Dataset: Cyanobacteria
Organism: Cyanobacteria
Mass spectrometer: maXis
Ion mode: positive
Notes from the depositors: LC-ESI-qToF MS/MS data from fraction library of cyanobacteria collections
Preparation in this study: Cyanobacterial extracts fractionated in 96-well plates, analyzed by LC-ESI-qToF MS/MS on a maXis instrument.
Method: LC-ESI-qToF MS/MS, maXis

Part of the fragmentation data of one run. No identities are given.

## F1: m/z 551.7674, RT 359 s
244.1350 (100), 307.1535 (85), 462.2596 (67), 383.1584 (65), 231.1003 (38), 308.1546 (33), 421.2045 (29), 134.0990 (28), 245.1385 (27), 237.1431 (27), 495.7278 (26), 321.1490 (26), 412.2015 (25), 495.2320 (22), 232.1104 (20), 463.2605 (19), 413.2163 (19), 411.1581 (19), 529.2206 (18), 385.1574 (18), 241.1288 (17), 186.0962 (17)

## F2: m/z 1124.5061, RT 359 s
556.1478 (100), 175.1500 (85), 726.9658 (85), 1024.0511 (82), 1078.8011 (78), 1080.5303 (74), 1084.8939 (74), 777.6955 (71), 920.9403 (68), 1119.5258 (66), 431.9229 (65), 1121.1307 (63), 446.1973 (62), 908.4241 (62), 986.0114 (60), 1025.4969 (60), 1063.5115 (60), 1082.4966 (60), 516.3328 (58), 1065.5498 (58), 200.9513 (55), 601.1820 (55)

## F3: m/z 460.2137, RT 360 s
184.0009 (100), 425.2473 (72), 243.0132 (67), 389.2153 (60), 225.0461 (56), 186.0256 (55), 188.1047 (54), 152.1277 (52), 376.9179 (52), 301.0162 (48), 455.0031 (48), 457.2383 (48), 351.2839 (47), 419.3990 (47), 408.2284 (46), 255.9515 (45), 276.1522 (45), 333.9648 (45), 258.9545 (44), 415.0951 (44), 458.1832 (44), 327.9403 (43)

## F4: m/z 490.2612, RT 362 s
398.2640 (100), 424.1808 (88), 145.0655 (82), 454.2880 (61), 431.9476 (60), 331.2992 (57), 266.8906 (54), 456.2815 (54), 455.8141 (53), 475.3554 (53), 437.2092 (52), 252.2428 (51), 424.3848 (49), 313.2752 (48), 149.1364 (47), 446.9919 (47), 406.1607 (46), 163.0739 (45), 288.9282 (45), 296.1000 (45), 338.0532 (45), 428.8724 (45)

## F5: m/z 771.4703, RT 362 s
498.9135 (100), 685.0211 (80), 332.0187 (78), 214.1087 (75), 243.2241 (75), 732.5986 (75), 506.2418 (74), 562.7691 (72), 678.0246 (71), 684.3651 (70), 206.1688 (67), 326.1141 (65), 375.2202 (65), 320.2571 (61), 335.2678 (61), 190.1651 (59), 311.1944 (59), 399.2652 (59), 643.5402 (58), 678.2370 (58), 737.6912 (58), 197.1282 (57)

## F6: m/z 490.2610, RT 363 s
288.9185 (100), 313.2721 (68), 403.1667 (68), 467.9189 (68), 145.0671 (66), 281.2673 (66), 419.7534 (66), 385.1982 (65), 471.3165 (65), 331.2733 (64), 348.1880 (62), 468.0911 (62), 135.0780 (61), 235.1133 (61), 223.0744 (60), 365.3501 (60), 401.1916 (60), 302.7791 (58), 424.1902 (58), 148.0740 (57), 397.2798 (57), 442.1882 (57)

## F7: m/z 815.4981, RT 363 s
815.5086 (100), 133.0966 (8), 325.2415 (8), 699.8110 (7), 563.1371 (7), 158.9612 (7), 765.4426 (7), 772.7371 (6), 811.5399 (6), 443.3102 (6), 521.2496 (6), 732.1030 (6), 734.8242 (6), 566.1440 (6), 594.2404 (6), 795.3948 (6), 226.9483 (6), 613.0948 (6), 769.8803 (6), 609.4055 (5), 763.5557 (5), 768.1643 (5)

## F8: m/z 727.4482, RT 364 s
158.9687 (100), 388.2893 (90), 372.9535 (86), 161.1309 (84), 163.0669 (83), 274.1257 (79), 301.1714 (78), 154.1516 (76), 693.4882 (74), 656.7148 (72), 176.1546 (71), 442.3179 (71), 602.7048 (71), 237.1588 (69), 594.8275 (69), 120.0899 (67), 545.3754 (67), 473.2580 (66), 671.5174 (66), 475.3813 (64), 518.2513 (62), 677.4960 (62)

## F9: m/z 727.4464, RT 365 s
695.5302 (100), 667.7479 (84), 725.4103 (76), 157.8017 (57), 696.5276 (55), 105.0692 (51), 308.2142 (51), 670.5219 (49), 725.5519 (49), 525.9521 (48), 663.7640 (48), 215.1403 (47), 270.9851 (46), 264.8853 (44), 265.9582 (44), 289.1429 (44), 388.8929 (44), 431.0461 (44), 640.9325 (44), 690.5355 (44), 711.8411 (43), 463.3117 (42)

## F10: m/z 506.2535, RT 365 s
371.1541 (100), 467.1956 (89), 431.1658 (77), 188.0662 (71), 255.0404 (70), 417.1969 (63), 243.2083 (60), 385.2954 (60), 421.1990 (59), 448.2878 (57), 180.0177 (56), 503.2730 (56), 112.0820 (54), 235.1314 (54), 311.2080 (54), 448.3215 (52), 472.2149 (51), 326.8650 (50), 339.2134 (50), 368.9103 (50), 166.0856 (49), 236.9042 (49)

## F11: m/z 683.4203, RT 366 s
683.4280 (100), 680.3890 (7), 178.1298 (7), 370.1761 (7), 500.1931 (6), 555.7900 (6), 364.9426 (6), 640.0811 (6), 526.1981 (5), 607.9269 (5), 524.3878 (5), 536.9045 (5), 605.9907 (5), 416.0351 (5), 623.7712 (5), 637.0744 (5), 371.2602 (5), 503.8575 (5), 296.1336 (5), 419.2229 (5), 536.8492 (5), 610.4608 (5)

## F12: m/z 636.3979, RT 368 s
476.3353 (100), 437.2865 (33), 477.3383 (32), 222.1102 (25), 166.0838 (23), 438.2876 (6), 478.3386 (6), 277.2125 (5), 183.0629 (4), 245.1350 (4), 633.9035 (4), 167.0872 (4), 455.8214 (3), 285.2414 (3), 223.1170 (3), 337.2014 (3), 455.3348 (3), 176.0731 (3), 184.0683 (3), 204.1029 (3), 278.2141 (2), 430.2857 (2)

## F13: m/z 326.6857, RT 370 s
326.6893 (100), 317.6854 (27), 318.1858 (25), 154.0188 (11), 304.1230 (11), 247.1543 (11), 247.2394 (10), 285.2782 (9), 172.0304 (8), 199.0317 (8), 318.6894 (8), 244.1084 (7), 265.1698 (7), 287.1598 (7), 319.2046 (7), 309.1828 (7), 256.1627 (7), 157.9914 (7), 167.9572 (7), 300.1700 (7), 199.1412 (6), 237.7589 (6)

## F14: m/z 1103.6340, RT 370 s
490.2339 (100), 636.4072 (50), 492.2307 (30), 491.2366 (26), 637.4099 (17), 493.2313 (8), 638.4124 (4), 476.3380 (3), 494.2401 (3), 244.1343 (2)

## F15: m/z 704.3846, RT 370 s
636.4062 (100), 476.3334 (53), 637.4099 (48), 437.2856 (23), 477.3407 (11), 638.4137 (10), 438.2901 (6), 166.0842 (5), 222.1129 (5), 277.2205 (4), 265.1827 (4), 654.3731 (4), 637.5112 (4), 477.3851 (4), 138.0957 (4), 109.1023 (3), 175.0968 (3), 261.2253 (3), 278.0291 (3), 688.3869 (3), 308.0565 (3), 264.0984 (3)

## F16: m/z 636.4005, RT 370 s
636.4094 (100), 476.3348 (31), 477.3378 (10), 437.2869 (8), 166.0841 (5), 222.1113 (4), 438.2890 (3), 183.0629 (2), 633.9014 (2), 633.3962 (1), 277.2145 (1), 634.3988 (1), 478.3399 (1), 553.3593 (1), 167.0872 (1), 458.3239 (1)

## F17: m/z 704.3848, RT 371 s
636.4081 (100), 637.4084 (41), 476.3322 (38), 437.2875 (14), 638.4103 (13), 477.3373 (9), 438.2903 (7), 637.4785 (3), 492.8904 (3), 637.5339 (3), 459.2630 (3), 177.1193 (3), 460.2779 (3), 389.1511 (3), 223.1004 (3), 282.9206 (3), 141.0717 (3), 391.1751 (3), 222.1087 (2), 379.2184 (2), 437.3677 (2), 476.1913 (2)

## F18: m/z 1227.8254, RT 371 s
436.3417 (100), 614.4232 (47), 437.3476 (45), 454.3545 (28), 615.4255 (18), 636.4062 (15), 418.3379 (13), 275.2427 (11), 596.4177 (11), 456.3521 (10), 183.1709 (10), 597.4156 (9), 254.1668 (9), 293.2663 (8), 637.4045 (8), 616.4339 (8), 418.2086 (7), 438.3452 (6), 222.1089 (6), 459.2640 (6), 1075.3756 (5), 180.1882 (5)

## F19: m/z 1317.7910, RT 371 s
636.4090 (100), 637.4081 (53), 704.3888 (46), 638.4101 (23), 705.3919 (12), 460.2922 (10), 493.3101 (9), 459.2725 (8), 476.3338 (8), 490.2920 (8), 422.4999 (8), 477.3382 (8), 700.3634 (8), 474.8940 (7), 532.2851 (7), 636.7020 (7), 652.3809 (7), 686.7695 (7), 636.1047 (7), 642.1709 (7), 879.2741 (7), 636.5008 (7)

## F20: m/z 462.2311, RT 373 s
426.2603 (100), 460.2192 (22), 378.2157 (21), 262.1362 (20), 305.1544 (19), 166.0904 (19), 414.1456 (19), 418.3389 (19), 383.1607 (17), 434.5263 (17), 454.2677 (17), 161.0824 (17), 385.2316 (17), 427.2479 (17), 229.0712 (16), 273.0454 (16), 419.1572 (16), 128.0401 (16), 152.9652 (16), 177.1114 (16), 426.3243 (16), 434.9826 (16)

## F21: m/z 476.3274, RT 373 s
166.0844 (100), 393.4846 (91), 179.1721 (75), 181.0974 (74), 405.2616 (69), 429.3698 (66), 274.8600 (65), 450.6534 (64), 396.8742 (61), 474.2006 (58), 256.1405 (56), 294.9156 (56), 370.1451 (55), 400.9155 (55), 408.8624 (55), 235.1767 (52), 434.2360 (52), 255.1607 (51), 456.1610 (51), 222.1090 (49), 299.9667 (48), 268.8697 (46)

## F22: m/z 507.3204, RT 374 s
507.3273 (100), 327.0263 (8), 504.2437 (7), 436.2492 (7), 265.1795 (6), 505.3420 (6), 237.0784 (6), 437.2554 (6), 505.3094 (6), 215.0903 (6), 476.3955 (5), 141.0599 (5), 265.0856 (5), 127.0402 (5), 324.8423 (5), 142.0589 (5), 151.0763 (5), 425.1830 (5), 467.1088 (5), 505.2545 (5), 468.9726 (5)

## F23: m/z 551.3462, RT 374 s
548.3044 (100), 549.3785 (92), 465.2518 (71), 278.9090 (58), 251.1309 (57), 412.9076 (55), 549.3179 (55), 353.6734 (53), 336.0285 (52), 265.9642 (51), 270.1501 (51), 303.8490 (51), 132.9860 (49), 476.1784 (49), 227.0585 (48), 207.0232 (46), 486.2078 (46), 350.2729 (45), 531.3813 (45), 490.2701 (44), 227.1035 (43), 386.2912 (43)

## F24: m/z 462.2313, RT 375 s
462.2375 (100), 426.2597 (8), 460.2185 (4), 428.0685 (2), 426.3104 (2), 231.1636 (2), 419.7323 (2), 164.0686 (2), 389.7171 (2), 391.2126 (2), 389.2066 (2), 424.1831 (2), 458.0290 (2), 316.1942 (1), 173.0835 (1), 294.1034 (1), 395.0535 (1), 149.0567 (1), 150.0633 (1), 247.2148 (1), 427.2624 (1), 122.0688 (1)

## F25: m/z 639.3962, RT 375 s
639.4055 (100), 636.4039 (25), 476.3326 (22), 637.4144 (20), 477.3333 (9), 166.0831 (6), 478.3465 (6), 412.2574 (4), 285.1542 (4), 304.1373 (4), 261.1003 (4), 241.0780 (4), 632.3326 (4), 199.0940 (3), 611.9760 (3), 276.1218 (3), 125.0546 (3), 333.1211 (3), 391.2150 (3), 226.9575 (3), 287.1501 (3), 492.8778 (3)

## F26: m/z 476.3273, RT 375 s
476.3336 (100), 166.0840 (20), 167.0871 (12), 295.9830 (7), 309.1789 (7), 222.1106 (7), 432.2156 (7), 297.1754 (6), 398.8789 (6), 184.9901 (6), 368.0928 (6), 398.2711 (6), 199.0853 (6), 433.1882 (6), 163.1117 (6), 425.3313 (5), 452.3027 (5), 460.2843 (5), 164.0652 (5), 204.0995 (5), 452.7599 (5), 149.0851 (5)

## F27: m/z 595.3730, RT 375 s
595.3806 (100), 423.9578 (6), 259.1172 (5), 135.0038 (4), 155.0746 (4), 186.0850 (4), 315.7875 (4), 375.1964 (4), 378.2317 (4), 523.2949 (4), 593.3668 (4), 111.0417 (3), 120.9875 (3), 255.1642 (3), 510.2823 (3), 552.7547 (3), 227.1158 (3), 453.3358 (3), 509.2623 (3), 575.4117 (3), 207.1265 (3), 442.8195 (3)

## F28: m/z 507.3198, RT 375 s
507.3265 (100), 192.1053 (12), 164.1086 (11), 381.1937 (8), 449.3034 (5), 505.3210 (5), 215.0847 (4), 500.2643 (4), 123.1153 (4), 182.9122 (4), 199.0965 (4), 359.8974 (4), 250.1767 (4), 155.0672 (4), 200.1029 (4), 419.2026 (4), 210.1095 (4), 437.2446 (4), 493.0899 (4), 166.0830 (4), 408.0105 (4), 176.0408 (4)

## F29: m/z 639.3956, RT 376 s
636.4083 (100), 637.4086 (63), 477.3394 (48), 635.6754 (43), 543.7645 (34), 158.9612 (33), 582.8734 (33), 606.6386 (33), 94.9603 (32), 462.1739 (32), 313.2687 (32), 546.2216 (31), 276.1224 (30), 362.9317 (30), 292.1963 (30), 438.2802 (29), 496.8513 (29), 199.0969 (28), 219.1779 (28), 472.0513 (28), 375.2086 (28), 592.1423 (28)

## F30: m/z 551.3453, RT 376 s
290.1795 (100), 465.2441 (63), 380.1270 (58), 200.1077 (57), 271.0871 (54), 425.2073 (51), 100.1081 (50), 365.3160 (50), 484.2329 (48), 199.0941 (47), 359.2190 (47), 517.2691 (46), 231.1006 (43), 486.2139 (43), 247.1214 (41), 292.8871 (41), 351.1721 (41), 549.2064 (40), 244.9867 (39), 314.0192 (39), 330.9067 (39), 417.9374 (39)

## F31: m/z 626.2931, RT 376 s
624.4058 (100), 454.3073 (91), 242.9263 (90), 430.9227 (87), 624.3540 (85), 356.8982 (79), 231.1429 (76), 330.1651 (69), 606.3544 (67), 357.1969 (66), 623.4843 (63), 352.1907 (61), 192.1181 (58), 220.9636 (58), 503.9747 (58), 300.1641 (57), 281.1773 (55), 339.8481 (55), 360.8840 (55), 448.9374 (55), 623.2360 (55), 623.3846 (55)

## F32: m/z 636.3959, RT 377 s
634.4531 (100), 476.3329 (64), 490.2717 (50), 430.9082 (43), 634.2816 (37), 188.0665 (35), 458.3191 (34), 617.4232 (34), 285.2590 (33), 362.9291 (32), 199.0885 (32), 226.9492 (31), 503.8675 (31), 633.3599 (30), 438.3059 (30), 469.7328 (30), 495.1829 (29), 121.0665 (28), 191.1101 (28), 232.9189 (28), 553.2471 (28), 629.8198 (27)

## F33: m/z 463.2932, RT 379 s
171.0622 (100), 461.2706 (99), 384.8632 (91), 460.2441 (86), 461.1230 (79), 203.0584 (77), 271.1399 (77), 460.3414 (77), 414.4838 (76), 332.9734 (74), 111.0400 (70), 215.0914 (70), 334.8604 (70), 311.1879 (69), 438.7066 (67), 188.0586 (66), 301.1271 (63), 353.1590 (63), 398.7253 (63), 249.9196 (61), 199.0972 (60), 213.0390 (60)

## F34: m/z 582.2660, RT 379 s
392.1339 (100), 135.0967 (95), 473.1723 (89), 134.0327 (85), 301.0270 (82), 437.3449 (79), 244.1252 (77), 121.1061 (74), 135.0042 (74), 579.3567 (70), 272.8922 (69), 301.1961 (69), 409.1380 (69), 468.6517 (69), 525.6844 (67), 579.3011 (66), 243.1221 (62), 491.3138 (62), 505.8308 (62), 346.1238 (61), 541.8508 (61), 525.3013 (57)

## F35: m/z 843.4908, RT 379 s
841.6349 (100), 490.2749 (87), 397.3069 (74), 271.1760 (51), 314.2736 (50), 331.1678 (49), 840.4865 (49), 267.2325 (48), 735.2733 (48), 840.5976 (48), 282.9153 (47), 214.1644 (46), 133.1129 (44), 181.0501 (44), 345.1510 (44), 475.8985 (44), 613.2339 (44), 213.0564 (43), 557.2189 (43), 777.2361 (43), 737.6923 (42), 407.8431 (41)

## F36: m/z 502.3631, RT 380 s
485.3451 (100), 359.2071 (71), 502.3699 (47), 486.3339 (35), 291.2282 (34), 164.1134 (34), 449.2080 (32), 457.2772 (30), 273.1783 (29), 192.0988 (27), 491.7803 (26), 254.8823 (25), 448.2922 (24), 457.2219 (24), 166.0861 (23), 163.0793 (22), 146.0932 (22), 136.1069 (21), 177.1096 (21), 193.1042 (21), 335.2527 (21), 360.2050 (21)

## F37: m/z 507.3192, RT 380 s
164.1072 (100), 421.2211 (85), 192.1024 (81), 504.2409 (50), 435.2371 (45), 381.1924 (44), 422.2343 (41), 155.0675 (37), 243.1186 (36), 434.2530 (35), 177.1098 (33), 138.0935 (32), 107.0881 (27), 260.1187 (26), 505.3333 (26), 166.0930 (25), 175.9598 (25), 188.0701 (24), 423.7385 (24), 438.7820 (23), 174.0856 (22), 199.0946 (22)

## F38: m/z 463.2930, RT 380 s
215.0901 (100), 199.0920 (86), 377.1950 (63), 406.2459 (60), 245.1275 (57), 171.0656 (51), 199.0553 (51), 438.1071 (50), 218.0841 (49), 391.2050 (49), 129.9867 (48), 345.1402 (47), 360.0500 (47), 337.1663 (46), 97.0700 (45), 287.1480 (45), 95.0478 (40), 362.8838 (40), 419.1882 (40), 439.7203 (40), 268.2061 (39), 152.9981 (38)

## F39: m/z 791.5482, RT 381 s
791.5596 (100), 789.5502 (25), 787.5261 (3), 233.1898 (3), 365.2675 (3), 453.8294 (3), 285.2530 (3), 625.4349 (3), 712.9059 (3), 717.8658 (3), 315.2305 (3), 777.4810 (3), 253.0404 (3), 467.1975 (3), 513.2914 (3), 746.1420 (3), 773.8680 (3), 401.2486 (3), 265.9593 (3), 325.2783 (3), 516.1759 (3), 735.4413 (3)

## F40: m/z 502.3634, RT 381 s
485.3429 (100), 486.3480 (92), 359.2104 (62), 291.2277 (53), 166.0852 (40), 164.1064 (35), 95.0983 (33), 419.2045 (29), 135.0552 (28), 305.1631 (28), 176.9668 (28), 150.0908 (26), 198.0544 (26), 248.2086 (26), 202.9735 (24), 312.2034 (24), 339.2844 (24), 225.1033 (24), 440.1418 (23), 471.2790 (23), 244.0508 (23), 334.3658 (23)

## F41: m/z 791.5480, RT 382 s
789.5481 (100), 395.2529 (32), 719.5084 (22), 788.5517 (21), 705.0439 (21), 725.8573 (21), 247.2096 (19), 95.1002 (19), 368.8697 (19), 583.4656 (18), 787.5404 (18), 277.2133 (17), 405.7687 (17), 386.2464 (17), 481.3155 (17), 581.3641 (17), 610.2472 (17), 730.0606 (17), 292.2309 (16), 775.5291 (16), 390.2177 (16), 748.5621 (16)

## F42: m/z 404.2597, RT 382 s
393.1889 (100), 194.0982 (70), 346.2765 (68), 276.1924 (63), 397.2689 (58), 395.7691 (54), 210.1306 (53), 259.1567 (53), 280.1313 (53), 197.1035 (51), 206.1121 (51), 329.7286 (51), 205.0480 (50), 394.1836 (50), 213.1524 (50), 256.1610 (49), 329.1760 (49), 228.1374 (48), 329.1435 (48), 225.9159 (47), 289.6855 (47), 388.7884 (47)

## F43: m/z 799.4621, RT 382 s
466.2689 (100), 590.8226 (100), 708.9216 (98), 383.2920 (96), 796.7498 (94), 427.0582 (92), 460.1625 (92), 276.2122 (90), 441.2883 (90), 492.2661 (88), 302.2297 (86), 386.8645 (86), 623.4559 (86), 433.1693 (82), 794.5721 (80), 132.9822 (78), 413.8484 (78), 480.6897 (76), 734.6427 (76), 797.5374 (76), 387.1894 (74), 664.8536 (74)

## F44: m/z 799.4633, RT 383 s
799.4742 (100), 226.9485 (10), 335.1732 (7), 696.2790 (7), 653.8325 (7), 207.0927 (7), 665.6890 (7), 377.1460 (6), 443.1933 (6), 219.1515 (6), 361.2962 (6), 797.4167 (6), 211.1582 (6), 350.9299 (6), 333.2018 (6), 459.2018 (6), 588.2901 (5), 231.1702 (5), 419.1873 (5), 158.9663 (5), 313.2653 (5), 728.0286 (5)

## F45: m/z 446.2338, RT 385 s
444.2650 (100), 411.2655 (85), 394.2503 (77), 418.2512 (73), 317.1937 (67), 321.1464 (67), 382.0266 (67), 165.0211 (59), 252.8786 (59), 291.0278 (58), 426.7453 (56), 208.1737 (55), 152.0616 (54), 273.1124 (54), 218.9043 (50), 223.0479 (50), 411.4067 (50), 280.9741 (49), 175.9516 (47), 355.2220 (47), 352.1500 (46), 411.2301 (46)

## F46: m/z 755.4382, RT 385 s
226.9534 (100), 135.0088 (67), 173.1233 (60), 407.1160 (57), 92.9202 (56), 748.2402 (56), 522.5822 (53), 311.1967 (52), 712.9793 (51), 448.2173 (49), 428.2015 (47), 572.4683 (47), 510.7784 (44), 302.1775 (43), 434.8725 (43), 576.2018 (43), 732.9764 (43), 404.3507 (41), 200.1485 (40), 617.8540 (40), 685.3656 (40), 695.4135 (40)

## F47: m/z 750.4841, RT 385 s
748.5418 (100), 747.5305 (83), 731.5553 (42), 732.5634 (39), 735.3755 (38), 713.5402 (37), 135.0018 (36), 149.1122 (36), 145.1016 (33), 319.3021 (31), 301.1649 (31), 382.0033 (30), 167.1004 (29), 322.8672 (29), 547.4443 (29), 682.2906 (29), 165.0901 (28), 297.1832 (28), 551.3959 (28), 589.3286 (28), 536.6942 (28), 668.1815 (28)

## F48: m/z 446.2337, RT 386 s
444.2782 (100), 426.2850 (56), 394.2513 (45), 347.2169 (38), 243.9544 (34), 322.2351 (34), 308.6975 (32), 332.9918 (32), 262.9371 (30), 413.2576 (29), 202.9819 (28), 406.2297 (28), 443.3125 (28), 198.9514 (27), 226.9529 (27), 417.2675 (27), 442.7292 (27), 128.9543 (26), 206.1235 (26), 403.7152 (26), 119.0806 (25), 429.2773 (25)

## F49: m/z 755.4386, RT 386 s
243.1222 (100), 751.4979 (84), 259.0799 (80), 460.1966 (73), 473.2851 (73), 121.0602 (72), 657.3488 (68), 688.7197 (67), 719.3055 (67), 446.0679 (65), 247.9045 (64), 506.3414 (63), 152.0814 (61), 300.9961 (61), 163.0793 (60), 229.0880 (60), 690.9040 (60), 739.3851 (60), 173.1339 (59), 434.1969 (59), 689.8114 (59), 131.0846 (57)

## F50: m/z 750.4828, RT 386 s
233.1882 (100), 709.3773 (75), 729.5314 (70), 732.5530 (67), 419.1961 (66), 403.3275 (65), 714.5694 (65), 624.4896 (64), 481.2220 (61), 358.2136 (59), 159.0820 (58), 374.9204 (58), 533.8453 (58), 748.5466 (58), 277.2142 (57), 136.0907 (56), 280.2079 (56), 712.5104 (56), 119.0915 (55), 147.0833 (55), 443.6884 (55), 121.0707 (53)

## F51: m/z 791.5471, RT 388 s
789.5424 (100), 789.4372 (22), 772.5404 (17), 392.9070 (16), 712.7574 (16), 167.1110 (16), 553.1082 (16), 327.2334 (16), 467.3852 (16), 597.6768 (16), 657.1503 (15), 315.1847 (15), 371.2352 (15), 158.9667 (14), 344.9260 (14), 685.7939 (14), 619.2208 (14), 711.2496 (14), 578.7943 (13), 609.4467 (13), 629.9863 (13), 645.8760 (13)

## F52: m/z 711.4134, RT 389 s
707.4721 (100), 506.2651 (87), 226.9458 (77), 140.0769 (57), 348.1851 (55), 454.8639 (55), 678.5388 (50), 676.3948 (49), 533.3948 (47), 568.3393 (45), 195.1140 (44), 508.9548 (43), 591.3351 (42), 650.3125 (42), 604.0599 (40), 673.8100 (40), 285.2393 (39), 416.8285 (39), 420.1702 (39), 513.6021 (39), 570.7419 (39), 637.3883 (39)

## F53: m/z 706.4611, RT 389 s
706.4691 (100), 233.1858 (24), 414.8404 (18), 325.0735 (18), 572.8496 (18), 620.3297 (18), 293.1090 (17), 475.8379 (17), 393.3169 (16), 637.4335 (16), 637.8003 (16), 508.2862 (16), 578.6884 (16), 234.2086 (15), 534.6546 (15), 278.2163 (14), 470.7864 (14), 617.8891 (14), 651.4952 (14), 273.1290 (14), 375.2556 (14), 624.9370 (14)

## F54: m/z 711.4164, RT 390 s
708.4698 (100), 524.6811 (94), 325.1773 (86), 148.0863 (80), 235.1228 (75), 700.4490 (75), 707.4732 (75), 707.5270 (74), 407.7466 (72), 385.2261 (71), 221.1443 (68), 548.3354 (68), 663.2737 (67), 253.0657 (65), 459.2746 (65), 561.6234 (65), 377.2661 (64), 708.9897 (64), 342.0602 (62), 603.3311 (62), 637.0614 (62), 645.9053 (62)

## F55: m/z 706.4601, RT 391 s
233.1900 (100), 632.2896 (55), 226.9531 (52), 128.9528 (48), 234.1932 (48), 575.3186 (48), 165.0875 (47), 311.1772 (44), 481.8676 (44), 332.8172 (43), 354.8434 (43), 614.7176 (43), 673.8560 (43), 351.2135 (42), 361.1830 (42), 628.9170 (42), 669.5193 (42), 687.2890 (42), 327.9350 (41), 689.4554 (41), 332.9479 (40), 336.2489 (40)

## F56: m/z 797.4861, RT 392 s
469.2745 (100), 362.9240 (52), 795.4941 (35), 470.2849 (32), 717.8158 (32), 735.7739 (31), 687.4237 (29), 713.5576 (29), 463.2224 (26), 777.6730 (26), 663.7444 (25), 226.9536 (24), 752.7469 (24), 203.1374 (24), 643.9142 (24), 726.3112 (24), 315.2332 (23), 793.4680 (23), 294.9394 (23), 401.1598 (23), 567.2619 (23), 447.3073 (22)

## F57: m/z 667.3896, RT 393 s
285.2489 (100), 199.0604 (97), 659.3333 (97), 309.2670 (92), 226.9441 (90), 392.9532 (88), 656.8476 (88), 665.3668 (88), 665.2421 (86), 464.7268 (85), 417.2137 (83), 244.1310 (81), 394.1097 (81), 470.2763 (81), 542.8231 (81), 665.4145 (80), 439.2437 (78), 529.9530 (78), 193.1592 (76), 488.8674 (75), 519.2938 (75), 415.1640 (73)

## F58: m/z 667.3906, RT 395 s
169.0531 (100), 664.4479 (97), 153.0570 (92), 226.9544 (92), 305.1767 (85), 412.3599 (82), 433.2104 (79), 665.4958 (76), 190.1242 (71), 241.1097 (71), 337.1325 (71), 364.1614 (71), 528.1873 (68), 565.8279 (68), 155.0672 (65), 564.1065 (63), 595.3139 (63), 489.3169 (61), 629.5012 (61), 333.2712 (60), 301.1133 (58), 466.5220 (58)

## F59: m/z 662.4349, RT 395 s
233.1959 (100), 582.6484 (74), 226.9577 (72), 453.8035 (72), 328.2343 (70), 400.2365 (70), 524.9183 (68), 213.0826 (66), 270.9761 (66), 147.0808 (65), 323.1892 (64), 464.2600 (62), 234.1415 (61), 274.1888 (59), 461.2426 (59), 486.8729 (58), 524.2074 (58), 289.2047 (57), 327.3049 (57), 653.4314 (57), 158.9615 (55), 287.2320 (55)

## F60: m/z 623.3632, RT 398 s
354.0552 (100), 277.1513 (45), 469.4521 (45), 279.1589 (44), 511.2361 (44), 270.3241 (42), 362.9162 (41), 599.8893 (39), 356.9070 (38), 207.1439 (37), 552.2875 (36), 231.0973 (34), 265.1413 (33), 459.4528 (33), 346.8192 (32), 421.7979 (32), 541.8402 (32), 553.3869 (32), 173.1177 (30), 204.9819 (30), 241.1092 (30), 587.2908 (30)
